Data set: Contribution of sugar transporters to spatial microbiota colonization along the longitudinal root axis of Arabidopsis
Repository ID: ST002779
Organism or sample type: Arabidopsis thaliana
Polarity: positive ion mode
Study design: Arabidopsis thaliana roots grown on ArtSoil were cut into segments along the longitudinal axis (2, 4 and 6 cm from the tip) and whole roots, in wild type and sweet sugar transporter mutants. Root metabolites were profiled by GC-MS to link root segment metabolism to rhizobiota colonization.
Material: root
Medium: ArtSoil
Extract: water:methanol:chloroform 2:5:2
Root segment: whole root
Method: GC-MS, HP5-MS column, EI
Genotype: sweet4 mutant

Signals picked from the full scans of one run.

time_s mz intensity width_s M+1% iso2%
885 389.2 7.7e3 2 - -
885 359.2 7.3e3 2 - -
885 168.1 7.2e3 3 - -
885 152.0 6.6e3 2 - -
885 432.2 6.1e3 3 - -
885 61.0 5.4e3 3 8 -
885 97.0 4.8e3 3 - -
885 420.2 4.8e3 2 - -
885 140.0 4.1e3 2 - -
885 182.0 3.8e3 2 - -
885 107.0 3.8e3 3 - -
885 98.0 3.8e3 3 - -
885 335.1 3.6e3 2 - -
885 237.0 3.4e3 2 - -
885 249.0 3.4e3 3 - -
885 314.1 3.3e3 2 - -
885 405.1 2.9e3 2 - -
885 273.1 2.8e3 3 - -
885 255.0 2.5e3 3 - -
885 181.0 2.5e3 2 - -
885 394.1 2.4e3 2 - -
885 435.2 2.3e3 2 47 -
885 329.1 2.2e3 2 - -
885 116.1 2.1e4 2 - -
885 256.1 2.0e4 2 - -
885 344.2 1.9e4 3 - -
885 270.1 1.8e4 2 - -
885 127.0 1.8e4 3 - -
885 302.1 1.7e4 2 - -
885 132.1 1.7e4 2 - -
885 333.1 1.7e4 2 - -
885 390.2 1.6e4 2 32 22
885 268.1 1.5e4 2 - -
885 358.2 1.4e4 2 - -
885 169.0 1.3e4 2 - -
885 304.1 1.3e4 2 - -
885 345.2 1.3e4 2 - -
885 242.1 1.2e4 2 - -
885 188.1 1.2e4 3 - -
885 330.1 1.2e4 2 - -
885 187.1 1.1e4 2 - -
885 82.0 1.1e4 2 - -
885 240.1 1.0e4 2 - -
885 336.1 1.0e4 2 37 16
885 200.1 9.7e3 2 - -
885 141.0 9.3e3 2 - -
885 334.1 9.3e3 2 - -
885 248.1 8.7e3 2 - -
885 126.0 8.5e3 3 - -
885 86.0 8.3e3 3 - -
885 151.0 8.2e3 2 - -
885 290.1 8.0e3 2 - -
885 317.2 7.8e3 2 - -
885 554.3 7.8e3 2 52 29
885 303.1 7.1e3 2 - -
885 155.0 6.9e3 3 - -
885 346.1 6.9e3 2 - -
885 198.1 6.9e3 2 - -
885 316.1 6.4e3 2 - -
885 70.1 6.3e3 3 - -
885 257.1 6.1e3 3 - -
885 71.1 5.6e3 3 - -
885 154.0 5.4e3 2 - -
885 449.2 5.3e3 2 - -
885 360.2 5.2e3 2 - -
885 393.2 5.0e3 2 - -
885 350.1 5.0e3 2 - -
885 433.2 4.9e3 3 - -
885 254.1 4.7e3 2 - -
885 185.1 4.5e3 2 - -
885 112.0 4.5e3 2 - -
885 180.0 4.4e3 2 - -
885 523.3 4.2e3 2 - -
885 272.1 4.2e3 2 - -
885 288.1 3.8e3 2 - -
885 379.2 3.8e3 2 40 -
885 347.1 3.7e3 3 - -
885 315.1 3.4e3 3 - -
885 284.1 3.2e3 2 - -
885 381.1 3.2e3 2 37 22
885 348.1 3.1e3 2 - -
885 184.0 3.0e3 3 - -
885 409.2 2.7e3 2 40 -
885 363.2 2.7e3 3 - -
885 524.3 2.6e3 2 - -
885 421.2 2.5e3 2 - -
885 199.0 2.3e3 3 - -
885 408.1 2.2e3 2 - -
885 202.1 2.0e4 2 - -
885 88.0 1.0e4 2 - -
885 286.1 6.9e3 2 - -
885 422.2 6.6e3 2 35 19
885 84.0 6.1e3 3 - -
885 196.0 5.7e3 2 - -
885 480.3 5.4e3 2 44 -
885 342.1 5.4e3 2 - -
885 328.1 4.2e3 2 - -
885 68.0 2.9e3 3 - -
885 80.0 2.7e3 4 - -
885 81.0 2.7e3 3 - -
